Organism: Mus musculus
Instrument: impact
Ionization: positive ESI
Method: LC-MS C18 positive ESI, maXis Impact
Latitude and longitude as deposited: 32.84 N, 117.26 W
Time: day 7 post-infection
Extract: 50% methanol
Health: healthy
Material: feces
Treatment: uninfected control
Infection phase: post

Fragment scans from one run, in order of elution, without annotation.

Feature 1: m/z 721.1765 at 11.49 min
117.096(4),
402.266(5),
409.274(5),
431.287(6),
433.284(5),
438.296(4),
447.298(5),
460.307(5),
467.319(5),
489.329(4),
505.344(5),
518.351(4),
679.468(5),
721.170(100)

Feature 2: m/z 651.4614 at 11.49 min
89.066(65),
117.096(93),
389.253(73),
409.269(66),
424.272(61),
438.291(66),
467.318(81),
496.336(76),
504.336(62),
525.359(100),
548.377(59),
563.377(59),
621.421(58),
649.434(65)

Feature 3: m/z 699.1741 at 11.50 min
117.097(71),
157.128(36),
175.139(53),
380.252(35),
389.257(63),
409.274(59),
438.297(60),
447.299(100),
467.316(59),
496.338(37),
505.341(78),
563.385(66),
621.427(68),
679.466(68)

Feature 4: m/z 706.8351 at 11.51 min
117.098(7),
380.254(9),
389.258(10),
409.275(13),
438.298(14),
447.301(12),
467.318(14),
496.339(12),
505.342(11),
525.360(9),
563.384(9),
621.429(11),
679.471(13),
706.831(100)

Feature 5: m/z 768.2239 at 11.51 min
99.086(71),
117.098(100),
157.128(50),
175.139(69),
389.261(62),
417.275(55),
438.294(55),
446.293(58),
447.299(85),
475.315(51),
505.342(71),
563.385(63),
679.468(67),
737.517(50)

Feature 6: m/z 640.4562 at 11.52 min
117.097(64),
175.140(65),
439.296(51),
453.298(90),
460.317(53),
467.317(100),
475.312(58),
482.323(60),
490.321(54),
497.334(68),
505.318(51),
511.342(65),
526.359(51),
547.365(51)

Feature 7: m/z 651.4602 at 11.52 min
117.099(74),
175.140(56),
409.275(88),
431.291(62),
447.293(58),
467.319(100),
489.328(63),
496.341(68),
505.349(64),
518.347(55),
525.864(70),
554.386(72),
648.452(64),
651.458(99)

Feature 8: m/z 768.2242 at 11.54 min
117.098(100),
175.139(79),
388.251(70),
389.263(60),
405.253(62),
417.273(66),
446.295(94),
467.317(71),
475.315(85),
496.340(63),
505.340(78),
621.430(76),
679.468(67),
737.510(62)

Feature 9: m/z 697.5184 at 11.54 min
117.098(85),
175.139(76),
380.254(59),
389.258(71),
409.275(100),
438.298(83),
447.300(77),
467.316(97),
496.337(78),
505.343(86),
525.363(55),
563.385(61),
621.428(54),
679.467(62)

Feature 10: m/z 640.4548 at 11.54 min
117.096(90),
395.259(96),
402.267(71),
409.272(100),
425.274(79),
453.303(72),
467.316(87),
467.818(71),
482.323(98),
489.325(96),
505.359(85),
518.351(98),
554.381(74),
592.383(74)

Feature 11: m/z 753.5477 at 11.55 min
117.098(90),
175.139(58),
409.274(54),
419.269(50),
453.302(58),
467.319(55),
482.325(49),
505.345(69),
563.387(58),
679.472(60),
706.164(97),
706.496(100),
706.833(75),
737.513(55)

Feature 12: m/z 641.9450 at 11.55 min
117.098(9),
380.252(7),
438.297(9),
447.297(6),
460.307(5),
467.318(6),
496.338(7),
511.341(6),
518.352(6),
519.345(6),
547.374(5),
621.419(6),
640.416(10),
641.940(100)

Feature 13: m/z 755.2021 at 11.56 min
117.097(6),
175.140(5),
395.258(6),
409.275(5),
438.296(6),
447.301(5),
453.300(6),
482.322(7),
496.338(6),
511.343(6),
706.160(7),
706.495(9),
737.513(6),
755.195(100)

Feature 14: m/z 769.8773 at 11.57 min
99.086(4),
117.097(7),
175.140(6),
409.277(5),
438.298(5),
446.294(5),
447.299(5),
467.317(5),
496.334(4),
504.337(4),
505.342(4),
621.423(4),
753.508(5),
769.871(100)

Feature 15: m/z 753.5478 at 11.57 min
117.098(69),
424.279(59),
438.297(57),
447.301(78),
453.302(58),
467.318(50),
482.321(51),
496.336(51),
505.345(51),
679.468(52),
706.161(59),
706.497(100),
706.832(52),
737.513(62)

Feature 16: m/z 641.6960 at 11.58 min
117.099(6),
349.193(5),
389.252(5),
402.271(5),
409.278(7),
438.295(5),
447.293(5),
467.308(5),
496.344(6),
525.364(5),
554.383(5),
554.873(5),
639.399(5),
641.689(100)

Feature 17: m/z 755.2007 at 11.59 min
117.097(6),
175.140(5),
438.293(6),
447.300(5),
453.301(6),
467.318(6),
482.322(5),
505.342(5),
511.344(6),
679.467(4),
706.157(5),
706.494(7),
737.512(5),
755.193(100)

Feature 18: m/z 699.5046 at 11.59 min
117.097(73),
175.139(59),
380.252(53),
389.258(74),
409.274(62),
438.295(63),
447.300(100),
467.318(66),
496.337(57),
505.341(79),
525.358(45),
563.384(69),
621.427(64),
679.466(71)

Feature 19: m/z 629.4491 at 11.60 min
158.970(56),
175.136(59),
402.261(66),
431.286(64),
438.294(91),
467.317(100),
468.310(57),
496.337(55),
496.835(73),
518.354(74),
525.352(61),
541.344(61),
547.368(65),
554.384(75)

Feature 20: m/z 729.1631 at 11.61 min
706.159(91),
706.493(100),
706.827(63),
707.166(35),
707.494(16),
707.839(6),
725.502(28),
725.747(4),
725.839(36),
726.171(29),
726.509(14),
726.846(4),
727.177(4),
727.483(3)

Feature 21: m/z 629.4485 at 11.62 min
158.971(92),
173.107(77),
373.245(66),
389.256(61),
431.280(55),
438.292(95),
438.803(80),
460.309(69),
467.317(91),
489.335(73),
496.338(66),
518.340(64),
525.360(100),
547.364(65)

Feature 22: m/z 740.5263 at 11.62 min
117.097(6),
402.267(6),
431.289(7),
438.294(6),
447.301(7),
460.309(6),
467.317(7),
489.329(5),
496.338(5),
621.423(6),
679.466(8),
721.164(6),
737.510(6),
740.516(100)

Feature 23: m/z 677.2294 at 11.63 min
89.067(55),
99.087(75),
117.098(100),
133.094(56),
175.140(71),
388.252(62),
431.285(51),
447.292(65),
468.307(50),
497.331(49),
526.352(83),
584.386(52),
674.459(65),
674.706(59)

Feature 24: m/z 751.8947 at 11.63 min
117.097(80),
409.273(68),
424.280(86),
438.296(83),
447.298(71),
453.300(96),
467.319(68),
482.322(96),
505.341(67),
511.341(100),
540.365(75),
679.468(65),
709.477(81),
737.509(78)

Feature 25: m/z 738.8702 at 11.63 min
99.087(75),
117.097(85),
157.128(72),
175.139(75),
409.272(78),
431.289(74),
433.285(74),
438.297(86),
447.302(87),
460.304(80),
467.314(71),
489.330(100),
505.340(71),
679.466(77)

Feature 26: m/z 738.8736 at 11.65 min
117.096(100),
175.140(66),
389.257(55),
402.267(61),
409.273(54),
431.287(57),
447.297(69),
460.309(65),
467.316(58),
489.332(56),
505.340(54),
518.350(49),
679.466(51),
723.493(63)

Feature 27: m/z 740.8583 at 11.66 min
117.097(8),
409.273(7),
431.288(9),
433.284(7),
438.293(6),
460.307(10),
467.315(8),
489.328(8),
496.336(9),
518.348(6),
525.358(6),
547.367(7),
723.491(6),
740.850(100)

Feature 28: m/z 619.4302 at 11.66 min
117.098(51),
389.262(47),
409.274(62),
431.286(63),
438.290(100),
460.307(44),
468.304(63),
496.328(43),
496.837(44),
525.366(40),
547.371(56),
609.404(49),
617.412(84),
617.917(49)

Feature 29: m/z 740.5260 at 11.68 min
117.098(7),
402.266(5),
409.273(6),
431.286(7),
438.294(7),
447.297(6),
460.308(7),
467.317(6),
467.819(4),
489.326(5),
518.348(5),
723.495(5),
737.510(5),
740.516(100)

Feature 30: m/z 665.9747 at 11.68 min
117.097(54),
175.138(64),
226.957(90),
417.276(59),
446.290(51),
475.317(53),
490.317(62),
504.333(51),
533.348(57),
548.358(50),
598.397(48),
663.452(53),
663.694(100),
663.956(65)

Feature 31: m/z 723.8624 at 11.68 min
117.098(41),
409.272(38),
438.295(39),
447.296(36),
467.317(45),
505.340(50),
525.356(35),
679.469(47),
706.157(43),
706.490(40),
720.835(69),
721.167(100),
721.498(65),
721.835(39)

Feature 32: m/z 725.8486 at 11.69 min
380.251(8),
389.255(8),
409.272(11),
438.293(9),
447.300(7),
467.314(12),
496.336(9),
525.355(8),
621.424(7),
679.465(8),
706.156(14),
706.492(13),
706.831(11),
725.839(100)

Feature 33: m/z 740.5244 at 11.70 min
117.098(6),
402.264(5),
409.272(5),
431.284(6),
438.295(6),
447.297(5),
460.306(6),
467.313(5),
489.326(5),
518.348(6),
665.449(5),
679.462(5),
737.504(6),
740.514(100)

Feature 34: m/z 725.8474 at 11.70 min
117.096(7),
380.254(7),
389.254(7),
409.270(7),
438.294(12),
447.298(9),
467.314(11),
496.333(10),
505.340(9),
525.355(7),
679.463(8),
706.158(8),
706.491(7),
725.839(100)

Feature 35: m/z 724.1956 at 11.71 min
117.096(71),
389.256(69),
409.271(99),
438.292(95),
447.298(87),
467.315(100),
496.337(78),
505.339(79),
525.356(67),
554.376(58),
563.380(70),
621.424(87),
679.465(100),
721.168(78)

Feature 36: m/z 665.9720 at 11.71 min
117.096(70),
133.089(66),
175.139(71),
226.955(70),
409.272(58),
424.276(67),
439.287(58),
453.297(67),
496.342(58),
497.327(63),
504.328(67),
511.347(66),
663.690(58),
665.967(100)

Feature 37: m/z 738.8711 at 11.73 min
117.097(100),
175.138(63),
402.263(67),
409.275(65),
431.286(92),
433.283(68),
438.292(78),
447.298(70),
460.309(90),
467.312(71),
489.324(81),
563.382(69),
621.423(66),
679.468(79)

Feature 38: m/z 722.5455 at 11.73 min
117.096(65),
175.139(55),
380.250(66),
389.255(55),
409.272(79),
438.293(97),
447.298(90),
467.313(100),
496.335(70),
505.340(84),
525.357(54),
554.378(55),
621.424(70),
679.467(83)

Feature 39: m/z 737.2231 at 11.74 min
117.097(77),
402.265(69),
409.274(59),
431.286(77),
433.282(59),
438.293(70),
447.297(78),
460.308(78),
467.316(100),
489.327(83),
496.336(88),
505.337(63),
525.357(63),
723.495(67)

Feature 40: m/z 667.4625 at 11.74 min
117.096(88),
175.137(67),
226.955(75),
409.270(75),
439.282(100),
446.293(79),
468.308(74),
475.311(84),
496.330(86),
505.331(66),
519.340(69),
525.359(76),
554.381(74),
576.389(66)

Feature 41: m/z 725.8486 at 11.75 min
117.096(48),
380.251(56),
389.255(65),
409.271(74),
438.292(100),
447.296(73),
467.314(85),
467.814(50),
496.335(71),
505.339(66),
525.354(65),
563.379(53),
621.423(62),
679.465(71)

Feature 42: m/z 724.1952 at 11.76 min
117.097(63),
175.138(61),
380.251(73),
389.254(54),
409.272(85),
438.292(100),
447.296(82),
467.313(91),
496.335(63),
505.339(75),
525.355(64),
563.380(66),
621.424(75),
679.462(79)

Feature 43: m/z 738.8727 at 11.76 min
117.097(92),
175.137(77),
402.262(76),
409.272(69),
431.284(68),
433.282(73),
438.291(95),
447.299(71),
460.307(100),
467.312(87),
489.325(73),
518.348(64),
679.465(79),
723.493(79)

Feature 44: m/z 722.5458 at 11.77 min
117.096(52),
380.249(54),
389.255(59),
409.273(100),
438.292(95),
447.297(85),
467.314(99),
496.334(93),
505.338(60),
525.354(58),
554.375(53),
563.379(52),
621.421(67),
679.464(81)

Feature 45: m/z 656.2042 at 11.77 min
395.257(73),
425.271(66),
446.283(82),
453.294(59),
468.300(58),
475.313(89),
482.318(83),
490.316(80),
511.336(100),
526.346(70),
526.849(58),
555.369(64),
569.381(83),
584.397(74)

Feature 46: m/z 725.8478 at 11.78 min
117.096(57),
175.138(53),
380.251(65),
389.254(58),
409.272(88),
438.293(98),
447.298(72),
467.314(100),
496.334(83),
505.338(70),
525.355(70),
563.380(61),
621.421(68),
679.463(77)

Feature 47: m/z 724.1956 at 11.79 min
117.096(60),
380.249(52),
389.255(67),
409.271(79),
438.293(80),
447.295(100),
467.314(97),
467.815(51),
496.334(82),
505.338(78),
525.354(60),
563.380(73),
621.420(72),
679.462(96)

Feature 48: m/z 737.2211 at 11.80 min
117.097(100),
402.262(72),
409.272(77),
431.283(80),
433.279(67),
438.295(72),
447.296(64),
460.306(67),
467.315(75),
489.325(89),
491.324(65),
496.334(62),
547.366(61),
723.490(75)

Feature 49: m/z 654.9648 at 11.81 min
133.090(83),
175.138(66),
410.265(73),
446.285(70),
447.298(72),
453.293(83),
467.311(100),
475.307(90),
482.315(80),
490.321(80),
511.333(73),
525.355(95),
554.375(86),
577.385(66)

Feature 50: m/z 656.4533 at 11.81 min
389.255(71),
402.264(76),
409.269(100),
431.284(70),
438.291(76),
447.293(93),
467.315(89),
468.303(70),
475.314(74),
482.315(100),
512.337(79),
526.350(79),
540.360(80),
554.376(72)

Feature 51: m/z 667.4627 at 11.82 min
117.095(33),
226.956(39),
380.247(27),
389.258(29),
409.271(49),
431.288(32),
438.295(41),
447.294(33),
467.314(52),
496.335(51),
525.356(49),
554.377(56),
583.395(43),
665.957(100)

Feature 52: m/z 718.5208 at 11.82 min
117.097(100),
175.137(72),
389.254(75),
409.270(80),
438.293(96),
447.294(94),
467.311(89),
496.335(79),
505.338(79),
554.377(50),
563.381(73),
621.423(94),
679.464(68),
714.984(51)

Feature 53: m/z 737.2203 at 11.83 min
117.096(88),
175.138(78),
380.252(68),
389.257(76),
409.269(74),
431.283(83),
433.280(71),
438.293(90),
447.296(77),
460.305(100),
489.324(74),
496.334(89),
505.337(80),
679.462(71)

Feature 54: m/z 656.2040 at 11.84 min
380.253(79),
389.252(77),
395.258(80),
419.264(54),
438.294(100),
447.291(84),
467.310(78),
496.331(75),
496.837(60),
505.335(59),
525.354(62),
583.389(58),
584.392(55),
621.405(62)

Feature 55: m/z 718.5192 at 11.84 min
117.096(74),
175.137(63),
380.250(52),
389.254(70),
409.270(67),
438.291(72),
447.297(100),
467.312(93),
496.333(79),
505.335(70),
525.355(59),
563.377(67),
621.420(71),
679.462(67)

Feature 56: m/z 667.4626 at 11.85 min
226.954(37),
389.253(40),
409.271(53),
438.290(39),
438.790(33),
447.295(44),
467.311(54),
496.336(51),
496.834(45),
525.350(45),
554.375(65),
583.392(40),
621.414(32),
665.960(100)

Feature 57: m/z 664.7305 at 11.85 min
117.096(55),
226.954(49),
380.249(46),
409.267(64),
438.288(53),
467.313(76),
467.817(62),
496.331(100),
525.355(76),
554.378(90),
583.403(59),
621.412(54),
645.196(45),
645.436(48)

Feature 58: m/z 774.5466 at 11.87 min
117.095(29),
409.268(28),
424.272(35),
467.312(33),
482.316(28),
496.336(34),
511.335(40),
540.360(28),
709.473(31),
725.497(88),
725.836(100),
726.173(51),
726.504(32),
737.502(29)

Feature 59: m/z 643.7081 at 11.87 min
409.273(65),
424.276(55),
438.286(84),
447.297(48),
475.307(48),
490.324(50),
526.853(51),
570.874(52),
584.386(50),
623.404(50),
640.411(87),
640.914(100),
641.417(66),
641.929(53)

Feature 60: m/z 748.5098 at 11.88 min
725.402(4),
725.500(88),
725.835(100),
726.072(2),
726.170(63),
726.504(34),
726.838(14),
727.167(4),
727.505(2),
744.839(10),
745.176(12),
745.510(8),
745.851(5),
746.187(3)
